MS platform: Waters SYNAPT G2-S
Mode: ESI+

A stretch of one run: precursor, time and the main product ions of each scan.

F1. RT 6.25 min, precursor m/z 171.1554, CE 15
51.9064[5977], 52.9521[4834], 53.9182[6465], 79.9566[5122], 85.1087[6343], 92.9987[5244], 97.0754[7681], 97.9301[9873], 98.0437[5854], 101.9879[9268], 116.9317[7681], 116.9875[7559], 116.9992[5732], 134.9180[5488], 140.8463[5000], 143.1498[6709], 145.9665[5488], 147.9259[7559], 152.1677[9146], 155.0893[4983], 160.9659[10000], 162.1353[5366]

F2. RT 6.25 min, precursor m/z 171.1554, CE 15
96.9931[3276], 97.0754[10000], 111.0924[4482], 129.0341[3794], 141.0331[5347]

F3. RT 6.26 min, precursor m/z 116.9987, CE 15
50.9755[5752], 54.9444[3008], 55.8979[3894], 57.9546[4336], 62.0243[3452], 66.9274[3628], 66.9731[3186], 70.0720[8760], 71.0667[3008], 74.9541[3452], 81.0551[7524], 82.0627[3806], 82.0783[10000], 83.1063[3521], 88.9184[5044], 90.0268[4336], 91.1148[5488], 93.0757[6460], 93.9838[9116], 95.9247[3098], 109.0498[3628], 112.9963[3628]

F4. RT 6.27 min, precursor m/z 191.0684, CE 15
62.9913[4626], 78.9500[5522], 89.0064[3284], 103.0208[4031], 104.0263[2837], 111.0084[2686], 115.0203[9106], 116.0197[3284], 116.9964[10000], 119.0159[5361], 127.1019[3284], 128.8968[3433], 129.0312[4775], 133.0297[4626], 134.0275[2986], 141.0331[3135], 145.0826[2837], 152.1147[3730], 158.0372[5972], 159.0398[6118], 175.2184[5820], 186.0949[3879]

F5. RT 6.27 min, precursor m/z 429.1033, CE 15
58.9028[902], 138.9478[727], 200.9421[1078], 217.0502[902], 218.9398[1053], 219.0765[501], 255.7578[526], 265.0757[551], 269.8724[677], 288.9656[1228], 301.0286[1354], 327.2009[952], 347.0584[1053], 353.2091[802], 368.1601[827], 370.8869[1078], 375.0168[702], 387.7314[777], 392.2208[551], 404.2711[977], 411.0887[927], 429.1047[10000]

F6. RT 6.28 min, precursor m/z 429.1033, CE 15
88.9619[2319], 100.1114[1379], 109.0289[1107], 113.0028[2257], 164.1172[2069], 175.1042[2445], 177.1067[1191], 190.2008[1818], 216.9221[1442], 217.0437[1066], 241.1076[1066], 245.9551[2131], 247.8788[1191], 305.1006[2319], 310.1096[1630], 311.2797[1129], 371.1132[1881], 395.1693[1254], 397.9523[1379], 401.3052[1191], 412.0933[1066], 429.1034[10000]

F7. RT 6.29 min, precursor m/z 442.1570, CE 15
75.8987[793], 79.0523[1190], 104.8861[732], 107.0847[1160], 115.0175[1465], 127.8798[732], 129.0323[2563], 134.9951[885], 135.0074[1129], 159.0445[10000], 160.0451[3020], 169.1395[1617], 202.0829[1282], 219.0052[2472], 230.1824[2014], 247.0968[1526], 260.9886[946], 301.1409[1312], 322.1838[1007], 393.9276[1434], 424.2206[1495], 433.9896[916]

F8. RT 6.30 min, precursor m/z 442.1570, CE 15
78.9855[4187], 121.0983[2222], 135.0098[5464], 159.0440[7349], 160.0441[2051], 161.0402[1282], 202.9077[1282], 218.9378[1282], 233.9144[1367], 256.8892[6924], 264.2153[1965], 280.0778[1367], 318.0151[1965], 319.0843[3931], 375.6533[10000], 391.0375[4443], 391.2688[1709], 397.1158[1965], 401.3147[2563], 409.2251[3418], 415.8365[1453], 425.1182[3333]

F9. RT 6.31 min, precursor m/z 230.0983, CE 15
55.9648[4355], 65.9469[4888], 73.0621[5259], 98.9594[6445], 99.9453[5405], 105.1200[3926], 106.0644[3630], 107.1464[4370], 127.0871[5557], 131.0125[6001], 138.1073[4370], 145.8175[5630], 145.9613[4666], 156.8566[3630], 159.0434[10000], 165.1801[3926], 200.0730[4963], 206.1703[4741], 211.8441[4519], 212.8396[5112], 227.2079[5928], 228.2516[3777]

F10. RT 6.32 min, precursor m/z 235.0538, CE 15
51.0362[3647], 56.9765[2659], 66.8859[3511], 69.9991[3367], 73.0086[2896], 138.9471[3716], 147.1319[4727], 152.1178[8447], 169.2071[3191], 173.0145[2837], 176.0951[2896], 178.1625[3250], 190.7726[3840], 198.1613[2837], 212.8418[4019], 221.0359[3486], 221.8590[3132], 222.9769[2659], 226.9663[4019], 230.0966[3665], 232.9728[3899], 235.0568[10000]

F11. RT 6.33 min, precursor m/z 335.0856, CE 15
78.9842[925], 116.9977[957], 122.9543[3101], 131.0122[958], 138.9480[10000], 139.9486[1597], 140.9655[959], 156.9574[2489], 159.0437[1970], 162.9830[2346], 164.9633[1857], 176.9628[947], 176.9982[1298], 190.9775[2598], 194.9717[1240], 200.9980[2969], 202.9781[1915], 219.0074[6475], 220.0095[1082], 220.9872[972], 261.0517[5771], 262.0511[1531]

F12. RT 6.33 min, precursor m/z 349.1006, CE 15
78.9844[1501], 122.9549[5576], 124.9477[1174], 138.9500[10000], 140.9640[3821], 148.9513[936], 156.9574[4683], 159.0410[966], 162.9818[1641], 164.9637[2825], 166.9768[1189], 174.9826[1055], 188.9997[3196], 190.9773[1183], 200.9943[1349], 201.0005[1146], 219.0066[4607], 220.0134[1605], 261.0515[6587], 261.0612[1013], 262.0479[963], 262.0557[1282]

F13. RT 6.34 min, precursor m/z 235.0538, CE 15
79.0535[1523], 81.9647[762], 91.0031[914], 96.9953[1371], 120.9397[993], 122.0695[1472], 137.0009[1066], 138.9475[7769], 139.9480[2284], 140.9449[2944], 140.9631[853], 141.1201[812], 151.1055[1371], 156.9599[4915], 166.9647[2690], 166.9740[1218], 186.0497[1270], 190.9780[1015], 219.0081[1168], 220.0058[1066], 233.2692[964], 235.0549[10000]

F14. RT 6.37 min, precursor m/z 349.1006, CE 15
104.9433[1879], 122.9534[5132], 136.9690[1632], 138.9482[10000], 139.9472[1614], 140.9477[2401], 140.9628[5654], 146.9554[2461], 156.9580[5244], 162.9850[7583], 164.9651[2522], 176.9645[1195], 180.9960[2158], 188.9984[2396], 190.9770[5752], 200.9966[4680], 219.0052[3140], 219.0104[2220], 220.0116[3611], 261.0537[7666], 262.0550[2849], 263.0547[2489]

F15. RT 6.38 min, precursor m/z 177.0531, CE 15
56.9650[2695], 81.0434[2336], 87.8713[1887], 94.0412[2067], 96.0782[2157], 101.0890[2382], 103.0194[6333], 104.0090[2067], 113.0037[9492], 116.9994[10000], 119.0172[1797], 130.9849[2426], 131.0146[3818], 135.0054[2336], 143.8233[2112], 151.0914[1842], 159.0450[2280], 160.0472[2336], 163.9891[2651], 167.0223[1976], 170.0354[1842], 171.1000[1932]

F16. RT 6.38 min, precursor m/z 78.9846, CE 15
57.8819[10000], 63.2090[5771]

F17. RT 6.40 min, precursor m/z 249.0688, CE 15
51.9844[7750], 81.1032[6341], 83.8732[7750], 85.9798[6620], 86.9599[6197], 99.0297[5918], 102.0296[9019], 119.8546[8731], 126.0900[6197], 129.8856[6904], 132.1012[8731], 134.1778[6341], 135.9001[10000], 173.9017[6058], 175.9554[8312], 176.0914[7606], 176.9003[6481], 181.9531[8312], 196.0032[6341], 209.1718[5774], 233.8238[7183], 242.3023[9577]

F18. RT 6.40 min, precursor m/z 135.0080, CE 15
57.2787[10000], 78.9836[4165], 87.2738[6108], 123.7855[6943]

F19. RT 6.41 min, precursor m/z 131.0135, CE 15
59.0614[10000], 77.0064[2251], 92.9993[1899], 101.1571[4399]

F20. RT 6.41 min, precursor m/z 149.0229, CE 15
77.0068[3447], 92.9987[4482], 95.0149[10000], 132.0976[2847], 132.9943[4827]

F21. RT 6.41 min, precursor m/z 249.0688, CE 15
78.9838[2651], 111.0893[1807], 118.0888[1807], 122.9520[4819], 138.9464[1372], 138.9511[5376], 142.0733[3735], 147.0070[1927], 166.1167[2529], 172.9691[4216], 178.9749[1807], 184.0483[3613], 190.0447[3013], 200.8947[2169], 207.1207[2169], 209.0754[10000], 227.0847[1807], 231.0565[1807], 249.0705[7285]

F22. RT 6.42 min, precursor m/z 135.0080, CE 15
104.9984[8149], 118.0036[10000], 135.0073[9258]

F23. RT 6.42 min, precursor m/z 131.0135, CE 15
87.5454[6250], 113.0045[10000], 123.0069[6665]

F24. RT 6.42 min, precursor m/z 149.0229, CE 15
77.0079[6191], 79.0547[4805], 99.0922[8066], 113.0033[4128], 120.0169[2815], 132.0825[4502], 149.0206[3132], 149.0255[10000]

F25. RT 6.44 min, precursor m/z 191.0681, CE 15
62.9893[5352], 77.0049[3440], 78.9830[2949], 85.0096[5610], 87.0268[2544], 91.0204[3071], 93.0019[2280], 94.0990[2632], 101.0040[3508], 103.0198[10000], 104.0478[1754], 115.0189[6265], 116.9949[2499], 116.9987[4871], 119.0137[1754], 121.0310[2018], 131.0147[5264], 134.0313[2456], 141.0383[2983], 151.0844[4211], 155.0531[4824], 159.0425[5000]

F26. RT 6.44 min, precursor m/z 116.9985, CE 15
78.9854[10000], 106.2952[6089], 117.0011[8696]

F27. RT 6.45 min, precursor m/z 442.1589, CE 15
63.0962[5000], 81.9704[7661], 88.1128[5566], 116.9983[4597], 141.0357[10000], 145.0507[4114], 159.0419[7378], 159.0468[8506], 176.0729[4678], 199.9289[4114], 204.0283[4919], 227.9489[4275], 229.8863[4517], 236.9843[7017], 298.7881[6533], 301.7353[4678], 325.8043[4919], 326.3001[4355], 332.2351[4758], 415.7365[4355], 416.0750[6450], 433.5115[4839]

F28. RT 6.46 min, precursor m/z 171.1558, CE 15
84.0632[6333], 94.9405[7646], 99.9812[7666], 115.0204[7666], 118.8480[6001], 126.0984[9331], 130.9301[6333], 145.0874[10000]

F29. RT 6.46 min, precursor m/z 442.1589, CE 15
78.9852[1758], 132.0159[3696], 135.0050[2194], 141.0357[1818], 150.8402[1333], 159.0437[10000], 160.0439[1019], 161.0476[970], 163.1024[1379], 169.1383[1515], 177.0532[1152], 178.0547[1091], 214.0330[2546], 224.9243[1455], 278.9668[1333], 320.0377[1758], 332.9774[1212], 383.1559[1455], 389.2096[2303], 391.0395[1152], 408.1416[1333], 414.2114[4121]

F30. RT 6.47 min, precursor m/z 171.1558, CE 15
69.0440[5239], 83.0585[6904], 98.0144[3809], 98.0780[3572], 99.0884[4524], 111.0882[8335], 127.1129[10000]

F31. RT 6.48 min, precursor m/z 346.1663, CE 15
77.0678[537], 84.0324[489], 122.9535[815], 127.0746[652], 138.9489[1671], 146.9538[525], 151.1068[1152], 156.9547[499], 156.9589[612], 162.9850[743], 182.8073[465], 188.9933[634], 190.9762[1057], 200.9946[501], 219.0083[1467], 221.7657[465], 247.0110[598], 261.0531[1394], 283.3167[477], 296.0337[477], 328.1560[2209], 346.1662[10000]

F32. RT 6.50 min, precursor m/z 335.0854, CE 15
120.9383[492], 122.9536[2563], 138.9485[10000], 139.9480[574], 140.9648[934], 146.9537[642], 148.9692[760], 156.9582[2603], 159.0425[784], 162.9845[2231], 164.9617[1869], 164.9658[549], 188.9965[668], 190.9749[953], 190.9798[1056], 194.9709[635], 200.9956[1599], 219.0070[2910], 220.0064[847], 220.0146[532], 261.0531[3743], 262.0492[623]

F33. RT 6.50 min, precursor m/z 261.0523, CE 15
79.0552[3621], 103.0194[2241], 104.9439[3794], 106.9404[5776], 107.0412[3103], 108.9590[2413], 122.9554[9009], 128.1165[4915], 129.0498[2932], 138.9498[10000], 140.9449[3188], 162.9854[7671], 166.1197[2585], 190.9779[2759], 194.1405[2413], 200.9939[3103], 212.9884[4053], 228.0619[4224], 230.0744[6724], 237.1841[2500], 244.1037[2844], 256.1252[4053]

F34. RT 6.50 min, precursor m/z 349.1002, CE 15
104.9451[1182], 122.9543[4036], 138.9489[10000], 139.9499[1437], 146.9546[1113], 148.9694[976], 156.9619[1561], 162.9801[1406], 162.9851[1276], 164.9621[2065], 164.9830[961], 176.9641[1234], 178.9783[1081], 189.0007[1704], 190.9779[2360], 200.9990[1655], 202.0832[1028], 203.0172[961], 219.0079[4321], 220.1434[961], 261.0495[1287], 261.0556[1550]

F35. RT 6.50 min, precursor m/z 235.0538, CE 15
91.0528[818], 120.9412[1591], 123.0145[682], 123.0882[1091], 138.9469[3311], 138.9536[2983], 148.9702[864], 149.0782[1136], 156.9567[1567], 156.9619[776], 164.9695[1682], 166.9507[1954], 168.9928[1318], 183.9930[1772], 192.0154[1591], 194.9728[955], 202.0826[1046], 235.0574[10000]

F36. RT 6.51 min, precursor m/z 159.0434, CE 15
77.0061[7373], 78.9832[6104], 85.0089[5679], 86.9889[5337], 87.0255[1271], 98.9209[1271], 103.0184[2202], 105.0397[1271], 108.9909[2373], 111.0273[2457], 113.0049[5933], 115.0462[1440], 116.9988[10000], 117.9964[4368], 118.0007[3938], 119.0173[2966], 125.0404[1780], 129.0360[1949], 131.0150[3135], 132.9896[1526], 137.0041[2203], 159.0451[3579]

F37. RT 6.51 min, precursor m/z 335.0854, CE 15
78.9861[887], 79.0546[1024], 116.9975[956], 117.0011[985], 122.9540[3730], 138.9489[10000], 139.9484[1263], 140.9656[1299], 146.9532[1071], 156.9590[2554], 159.0415[2168], 162.9857[1819], 164.9621[1796], 182.9884[952], 190.9769[1953], 194.9739[872], 200.9973[2363], 219.0068[6958], 220.9875[740], 261.0462[972], 261.0533[4851], 262.0538[822]

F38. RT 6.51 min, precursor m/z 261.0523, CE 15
78.9839[2781], 104.9441[2981], 122.9525[2449], 122.9570[2006], 132.9896[2252], 134.9564[1788], 138.0520[2715], 138.9491[10000], 138.9994[1655], 156.9577[5562], 158.9561[1722], 162.9824[1655], 173.0825[4702], 176.9618[5562], 190.9784[3245], 200.9957[2915], 201.9908[1987], 207.0129[2847], 210.9806[1987], 221.0145[1788], 227.0739[5562], 245.0857[5098]

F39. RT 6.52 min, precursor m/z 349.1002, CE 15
79.0548[1656], 104.9443[2073], 106.9427[1888], 122.9530[3657], 122.9567[4790], 136.9674[2418], 138.9480[8018], 146.9522[4871], 162.9854[1946], 164.9631[4934], 176.9979[3110], 190.9790[5698], 200.9976[3398], 201.0019[6743], 201.9992[2583], 208.9878[2186], 219.0010[2556], 219.0101[10000], 220.0064[3376], 261.0528[5732], 262.0535[1719], 346.2637[2849]

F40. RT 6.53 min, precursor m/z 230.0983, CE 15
53.9655[2822], 57.0825[3130], 60.9199[5093], 68.9475[2883], 78.9708[2761], 83.0402[3005], 86.9004[3130], 91.0209[4050], 121.1453[2761], 135.9783[4417], 141.8767[2761], 146.1153[3066], 155.1845[3252], 183.0145[2639], 186.8290[5767], 190.9420[5029], 191.1868[3252], 199.8961[3621], 215.1576[10000], 216.0768[3435], 217.0461[3496], 222.1906[3374]

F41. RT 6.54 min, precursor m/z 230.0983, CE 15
86.0590[5098], 87.0897[4509], 91.0041[5293], 108.0702[10000], 110.9522[5293], 134.9894[4651], 135.0098[8037], 139.0824[4902], 144.9636[4119], 145.0263[9019], 150.0645[4314], 154.9968[7437], 155.0312[4902], 159.0420[5415], 159.0468[6655], 173.1032[4119], 181.1390[4902], 197.0724[4465], 197.0775[4641], 198.0818[7646], 204.0793[4314], 215.1847[9609]

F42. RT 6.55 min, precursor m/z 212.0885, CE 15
60.9372[2512], 61.0380[2266], 64.0746[2463], 68.0859[2759], 78.9867[3743], 82.9744[2610], 84.9868[3203], 99.0855[2365], 101.9060[2168], 106.9661[3940], 122.8348[2365], 122.9553[2217], 123.8533[2168], 129.9257[2808], 130.1240[3940], 138.8244[2661], 142.0639[10000], 168.0180[2217], 182.8180[2118], 183.0219[2512], 186.9366[2118], 195.7786[2512]

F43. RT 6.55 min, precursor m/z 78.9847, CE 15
66.7819[10000], 71.4184[5439]

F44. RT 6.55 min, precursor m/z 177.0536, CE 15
62.9889[3137], 62.9918[1953], 64.9881[3215], 78.9841[8921], 78.9945[1697], 79.0529[1697], 85.0127[3750], 93.0008[1608], 97.0109[1859], 103.0209[6250], 104.0230[2142], 104.9982[7231], 116.9965[10000], 118.9971[1608], 129.0343[5000], 131.0132[6338], 133.0867[2322], 135.0083[7856], 141.0315[1517], 152.0276[1786], 159.0393[2106], 159.0456[9053]

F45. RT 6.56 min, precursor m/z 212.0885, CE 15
71.0590[2542], 78.9847[5239], 85.0775[3899], 111.0900[3728], 113.1059[6948], 123.9545[4067], 126.0973[3052], 130.1325[3728], 134.0972[3728], 137.0868[3220], 140.9632[4331], 140.9684[5840], 151.1034[5933], 170.0918[2542], 174.0526[10000], 176.0699[6440], 204.1355[4746]

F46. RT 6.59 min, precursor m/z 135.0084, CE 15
78.9071[6826], 79.9844[4126], 93.0003[3174], 110.1365[9204], 126.0323[5078], 128.0448[2380], 135.0076[10000]

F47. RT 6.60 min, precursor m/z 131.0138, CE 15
60.1506[10000], 78.9867[9165], 85.2943[6665]

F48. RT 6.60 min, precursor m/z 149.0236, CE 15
78.9848[10000], 82.0647[4675], 92.9964[5122], 101.0701[4231], 123.0237[3784]

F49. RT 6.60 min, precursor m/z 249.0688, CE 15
100.0725[1692], 126.0642[1923], 135.1228[1538], 136.9697[7075], 138.9485[1154], 140.9631[1831], 147.0765[1615], 148.9670[1230], 155.1268[3308], 166.0245[1511], 166.0320[1500], 170.9735[2384], 171.0035[2307], 189.1665[6460], 207.0569[1538], 210.0941[1692], 219.0092[2000], 220.2661[1077], 221.0762[1307], 249.0674[10000], 249.0726[3462]

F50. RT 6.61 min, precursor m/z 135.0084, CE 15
86.2415[7856], 105.7064[5356], 109.7238[10000]

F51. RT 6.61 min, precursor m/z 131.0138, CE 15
78.9833[4878], 98.9905[5854], 105.0001[10000], 113.0034[5366]

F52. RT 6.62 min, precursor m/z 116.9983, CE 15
54.0073[5332], 54.9763[10000], 55.8987[3867], 58.0128[4399], 59.9316[4268], 59.9880[3174], 61.0643[5469], 63.0378[3733], 64.0126[3333], 71.0901[3201], 76.0649[4934], 83.8660[2000], 83.9442[4666], 86.0981[2932], 97.8650[5864], 102.9422[3201], 105.9047[2129], 107.0674[3867], 108.0457[2800], 109.8841[3823], 111.0073[2749], 113.9504[2666]

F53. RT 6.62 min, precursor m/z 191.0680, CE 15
62.9903[7607], 71.0516[6196], 85.0080[2239], 87.0928[2283], 89.0038[2174], 91.0201[2174], 101.0033[6411], 103.0192[3237], 103.0225[3608], 104.0193[2065], 115.0181[1848], 115.9567[2168], 116.9986[10000], 129.0360[2391], 132.0135[2174], 133.0333[2717], 134.0348[1848], 138.1129[2500], 144.0206[2700], 150.0240[1957], 176.7928[2935], 186.1754[1957]

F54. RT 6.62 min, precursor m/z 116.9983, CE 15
77.0375[10000]

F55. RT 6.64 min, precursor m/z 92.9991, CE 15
51.7847[8125], 52.4853[8438], 64.0545[5625], 81.0827[6875], 86.0588[10000]

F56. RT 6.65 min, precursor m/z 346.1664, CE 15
81.0689[609], 94.0646[480], 99.9890[568], 122.9543[1224], 124.0935[497], 135.0915[426], 138.9483[2078], 139.9483[538], 151.1065[1615], 156.9588[1188], 160.9660[461], 164.1145[508], 174.0671[497], 182.1557[443], 190.9774[957], 200.9962[470], 219.0084[1669], 254.0622[520], 261.0544[1075], 328.1592[596], 342.7885[532], 346.1663[10000]

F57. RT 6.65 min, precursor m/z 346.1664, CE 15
94.0629[815], 122.9542[4084], 136.0861[1169], 137.1056[1122], 138.9490[2255], 140.9651[1116], 146.9527[1630], 151.1081[1311], 156.9569[1948], 162.9843[3281], 164.9655[2610], 190.9746[1479], 190.9800[1108], 200.9991[3364], 217.0273[791], 219.0065[2786], 220.0073[1074], 261.0500[1984], 286.1418[838], 287.1552[1263], 330.1587[1016], 346.1664[10000]

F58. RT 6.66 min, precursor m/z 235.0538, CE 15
75.0515[2418], 79.9941[2167], 92.8765[2520], 95.8626[2065], 98.9745[2065], 122.9505[1962], 138.9491[10000], 140.9637[2065], 146.8822[8159], 146.9370[2115], 156.9610[2610], 164.8376[2822], 164.8620[3425], 164.9612[2217], 193.1309[1814], 195.0675[2771], 210.8156[2720], 215.2559[3376], 218.1644[2568], 227.0168[2217], 229.0817[2115], 235.0520[6533]

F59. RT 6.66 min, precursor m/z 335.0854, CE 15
81.0704[916], 122.9528[2028], 122.9570[1760], 136.9714[862], 138.9491[10000], 139.9486[860], 140.9650[1241], 146.9538[840], 156.9583[2460], 159.0472[1102], 162.9846[1455], 163.9890[966], 164.9624[1395], 176.9622[979], 190.9785[1854], 194.9720[1608], 200.9966[768], 202.9749[1323], 217.0283[767], 219.0079[6919], 220.9867[774], 261.0521[5137]

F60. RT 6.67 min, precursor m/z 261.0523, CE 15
81.0697[2778], 102.9832[1444], 106.9584[1278], 107.0571[1611], 110.0082[1166], 115.0523[2389], 122.9539[10000], 126.9645[1222], 138.9504[4111], 140.9558[1945], 146.9535[4602], 148.0612[2167], 149.9892[1555], 158.0372[1222], 162.9829[2222], 169.0384[1166], 174.9668[1222], 176.9626[3501], 185.0358[1611], 202.0010[1500], 206.1483[2222], 243.7806[2612]
